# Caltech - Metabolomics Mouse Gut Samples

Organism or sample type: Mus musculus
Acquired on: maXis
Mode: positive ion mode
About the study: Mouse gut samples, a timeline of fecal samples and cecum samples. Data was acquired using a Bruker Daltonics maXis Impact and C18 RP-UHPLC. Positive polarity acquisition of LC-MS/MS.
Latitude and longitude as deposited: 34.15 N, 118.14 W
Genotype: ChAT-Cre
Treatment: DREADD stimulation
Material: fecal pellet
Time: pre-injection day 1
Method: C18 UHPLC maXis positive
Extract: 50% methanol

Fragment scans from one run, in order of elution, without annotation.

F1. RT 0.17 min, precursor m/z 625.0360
# M/Z,I(rel)
623.032,218
622.029,999
558.018,38
540.006,126
477.987,49

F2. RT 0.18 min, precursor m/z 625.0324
# M/Z,I(rel)
623.032,184
622.029,999
558.016,37
540.005,127
477.989,48
393.970,31

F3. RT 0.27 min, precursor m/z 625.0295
# M/Z,I(rel)
623.031,174
622.029,999
558.017,36
540.007,119
477.988,54

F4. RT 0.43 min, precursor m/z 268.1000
# M/Z,I(rel)
197.052,123
179.043,61
152.055,338
137.044,199
136.060,999
135.029,86
119.034,45
84.081,36

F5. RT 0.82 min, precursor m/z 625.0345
# M/Z,I(rel)
623.032,180
622.029,999
558.017,34
540.006,114
477.988,39

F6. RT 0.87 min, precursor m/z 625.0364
# M/Z,I(rel)
623.031,209
622.029,999
558.020,37
540.005,118
477.989,46

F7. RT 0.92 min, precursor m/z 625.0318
# M/Z,I(rel)
623.031,189
622.029,999
558.016,39
540.005,121
477.988,48

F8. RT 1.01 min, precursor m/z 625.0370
# M/Z,I(rel)
623.031,203
622.029,999
558.016,40
540.006,125
477.990,56
475.994,34
455.987,31

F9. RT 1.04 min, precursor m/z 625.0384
# M/Z,I(rel)
623.031,200
622.029,999
558.018,47
540.006,126
477.989,53
393.969,30

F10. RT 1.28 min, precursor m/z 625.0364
# M/Z,I(rel)
623.032,210
622.030,999
558.018,43
540.006,135
477.989,59
475.994,32
455.986,34
393.970,37

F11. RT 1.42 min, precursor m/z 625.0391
# M/Z,I(rel)
623.032,206
622.029,999
558.016,36
540.005,121
477.988,46

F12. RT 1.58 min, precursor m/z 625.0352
# M/Z,I(rel)
623.032,194
622.029,999
558.017,42
540.005,117
477.989,49

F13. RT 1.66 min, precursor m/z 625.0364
# M/Z,I(rel)
623.032,196
622.029,999
558.016,45
540.006,142
477.989,50
475.994,36
393.969,34

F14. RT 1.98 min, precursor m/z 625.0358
# M/Z,I(rel)
623.032,192
622.029,999
558.017,33
540.006,123
477.988,43

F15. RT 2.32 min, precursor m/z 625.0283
# M/Z,I(rel)
623.032,188
622.029,999
558.016,31
540.006,117
477.989,43

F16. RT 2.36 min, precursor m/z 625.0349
# M/Z,I(rel)
623.031,198
622.029,999
558.016,36
540.007,122
477.988,46

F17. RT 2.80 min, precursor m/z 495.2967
# M/Z,I(rel)
495.296,999
478.270,140
475.157,54
467.272,88
466.271,386
452.254,93
421.208,155
271.092,68
253.084,50
226.098,77
225.089,47
155.117,209
129.139,63
112.109,80
100.076,108

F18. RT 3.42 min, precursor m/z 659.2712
# M/Z,I(rel)
617.274,126
616.284,435
615.281,999
476.207,101
475.204,77
474.203,189
335.134,227
334.120,65
330.153,73
329.150,137
164.064,54
163.060,79

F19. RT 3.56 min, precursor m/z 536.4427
# M/Z,I(rel)
536.443,999
534.277,117
520.420,117
519.414,173
488.279,73
465.365,46
449.333,43
448.342,253
347.201,38
210.073,35
120.081,41

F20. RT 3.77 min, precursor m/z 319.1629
# M/Z,I(rel)
259.144,55
194.079,570
176.070,171
167.087,96
166.085,756
149.076,219
148.073,999
136.073,85
135.062,97
134.061,129
132.079,95
124.078,59
120.078,77
106.063,56

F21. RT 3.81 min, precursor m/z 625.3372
# M/Z,I(rel)
623.030,254
622.028,999
558.014,37
540.004,118
477.989,50
393.968,35

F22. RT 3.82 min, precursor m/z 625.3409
# M/Z,I(rel)
623.032,285
622.029,999
558.017,44
540.005,137
477.989,55
393.968,33

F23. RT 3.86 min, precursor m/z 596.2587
# M/Z,I(rel)
573.261,46
572.259,80
555.250,44
554.242,49
480.276,48
464.267,142
463.270,336
462.266,999
352.154,48
339.260,48
338.253,192
337.252,460
320.246,41
319.239,232
241.191,51
229.159,42
228.183,41
227.176,48
227.143,116
213.163,74
210.133,53
208.061,97
199.144,67
185.130,42
164.037,42
159.114,81
147.111,43
126.020,79

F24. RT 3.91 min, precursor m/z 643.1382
# M/Z,I(rel)
602.025,63
543.248,37
542.257,121
355.050,51
335.056,41
334.062,157
333.062,999
233.143,36
136.080,43

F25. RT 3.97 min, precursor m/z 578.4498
# M/Z,I(rel)
578.454,999
561.451,57
560.457,53
448.341,228

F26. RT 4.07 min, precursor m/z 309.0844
# M/Z,I(rel)
309.084,32
281.086,62
264.084,188
263.079,999
235.085,72
234.078,31
207.087,64
206.083,171

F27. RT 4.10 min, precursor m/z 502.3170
# M/Z,I(rel)
502.316,999
468.319,87
441.325,54
345.146,74
187.144,53
175.141,88
173.131,79
171.114,82
161.132,60
157.099,51
156.072,80
147.115,85
110.071,58
105.069,56
84.083,58

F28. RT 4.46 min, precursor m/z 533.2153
# M/Z,I(rel)
533.215,159
435.252,80
418.235,97
417.237,185
415.268,31
414.266,70
413.265,147
355.261,35
144.931,76
142.936,999

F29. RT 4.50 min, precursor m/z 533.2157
# M/Z,I(rel)
533.214,140
531.361,47
435.251,71
418.238,48
417.238,122
413.263,144
144.932,37
142.937,999

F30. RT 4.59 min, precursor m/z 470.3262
# M/Z,I(rel)
470.324,999
452.319,95
429.255,78
290.181,64
245.147,62
243.140,53
231.134,55
229.155,77
203.173,86
203.142,66
190.163,58
189.163,90
175.149,72
161.127,61
159.114,185
157.101,80
149.132,54
147.115,126
133.098,109
121.098,63
107.085,57
95.082,62

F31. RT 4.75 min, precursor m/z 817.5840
# M/Z,I(rel)
374.275,144
373.272,523
357.268,36
356.265,255
355.262,999
337.251,116
159.115,56

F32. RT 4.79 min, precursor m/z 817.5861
# M/Z,I(rel)
391.281,60
375.279,35
374.276,239
373.272,788
357.267,38
356.266,278
355.262,999
338.254,49
337.251,165
319.241,32
159.113,55

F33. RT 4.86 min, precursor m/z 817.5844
# M/Z,I(rel)
392.286,71
391.283,273
374.276,206
373.272,755
357.269,36
356.265,273
355.262,999
343.262,35
338.254,41
337.251,170
319.241,39
161.131,33
159.115,76

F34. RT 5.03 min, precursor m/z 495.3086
# M/Z,I(rel)
495.307,999
451.247,107
429.259,51
353.249,29
149.131,28

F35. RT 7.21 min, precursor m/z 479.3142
# M/Z,I(rel)
479.313,903
441.375,488
424.365,319
423.363,722
383.324,307
295.241,350
245.193,330
229.195,645
221.189,330
219.170,396
215.182,534
207.172,330
203.177,538
191.175,392
189.161,719
175.144,653
171.112,330
163.146,999
161.131,696
137.096,292
135.114,511
133.099,380
123.117,296
119.079,292
111.079,311
95.086,476

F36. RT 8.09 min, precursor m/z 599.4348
# M/Z,I(rel)
355.213,65
338.205,190
337.203,999
320.194,95
319.192,581

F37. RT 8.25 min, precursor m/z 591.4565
# M/Z,I(rel)
591.458,999
321.236,202
294.215,54
293.204,90

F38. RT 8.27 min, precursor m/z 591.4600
# M/Z,I(rel)
591.459,999
565.226,39
533.257,99
322.248,36
321.240,93
294.207,42
293.210,208
200.953,38

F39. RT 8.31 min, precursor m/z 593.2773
# M/Z,I(rel)
593.277,999
591.463,77
535.270,81
534.256,97
533.253,127

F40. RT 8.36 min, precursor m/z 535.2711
# M/Z,I(rel)
535.271,999
507.270,109
282.277,71

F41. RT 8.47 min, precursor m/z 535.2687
# M/Z,I(rel)
535.271,999
533.254,49
509.286,61
508.243,69
507.273,135
434.248,66
283.281,59

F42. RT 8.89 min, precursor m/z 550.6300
# M/Z,I(rel)
550.631,999
256.264,47

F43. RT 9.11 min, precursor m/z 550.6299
# M/Z,I(rel)
550.627,999
298.350,33

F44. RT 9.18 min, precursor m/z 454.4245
# M/Z,I(rel)
437.411,33
436.413,231
410.417,35
409.419,138
408.419,299
338.335,49
284.808,39
271.318,172
270.313,999
269.294,40
268.299,194
185.135,96
184.131,353
167.122,98
166.121,839
139.130,80
138.125,701
121.101,183
97.097,47

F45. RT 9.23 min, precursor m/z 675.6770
# M/Z,I(rel)
339.343,240
338.340,999
322.318,61
321.314,225
304.303,59
303.302,102
268.260,37
191.177,33
170.154,35
163.144,34
156.134,31
153.125,43
149.130,41
142.120,32
135.115,52
125.131,35
123.113,65
121.101,58
114.089,65
111.115,41
111.080,36
109.099,42
107.085,38
97.097,60
83.083,46

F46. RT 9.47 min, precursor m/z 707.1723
# M/Z,I(rel)
707.172,999
357.065,54
356.070,65
355.064,48
281.053,38

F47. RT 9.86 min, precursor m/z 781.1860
# M/Z,I(rel)
781.190,999
431.088,44
429.081,41
373.088,51
361.026,57
357.068,105
356.064,49
355.071,77
301.054,49
299.061,64
287.000,40
286.012,47
281.048,44
268.999,36
190.899,36

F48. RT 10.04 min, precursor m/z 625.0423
# M/Z,I(rel)
623.032,200
622.029,999
558.016,39
540.006,121
477.987,48

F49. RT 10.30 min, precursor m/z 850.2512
# M/Z,I(rel)
445.118,173
431.086,80
430.088,122
429.085,194
373.097,89
372.103,189
371.098,313
361.023,55
360.024,79
359.024,226
358.061,48
357.069,255
356.068,358
355.068,999
341.019,198
300.060,60
299.061,331
297.079,110
287.010,42
286.007,70
285.008,119
283.046,45
281.051,131
266.996,94
224.063,91
223.060,235
167.054,54
149.040,69

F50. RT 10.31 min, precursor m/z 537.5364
# M/Z,I(rel)
535.325,85
498.273,58
497.272,81
471.799,71
453.782,86
426.799,148
408.782,56
381.796,126
363.786,83
363.171,102
336.804,159
318.788,195
309.104,60
307.113,54
299.305,133
289.790,96
283.286,128
282.278,999
281.291,189
115.964,58

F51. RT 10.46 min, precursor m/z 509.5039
# M/Z,I(rel)
509.507,34
327.335,43
311.307,38
310.305,121
299.304,82
283.281,107
282.278,891
281.292,184
271.271,87
255.249,157
254.245,999
253.261,140
243.238,33
226.217,174
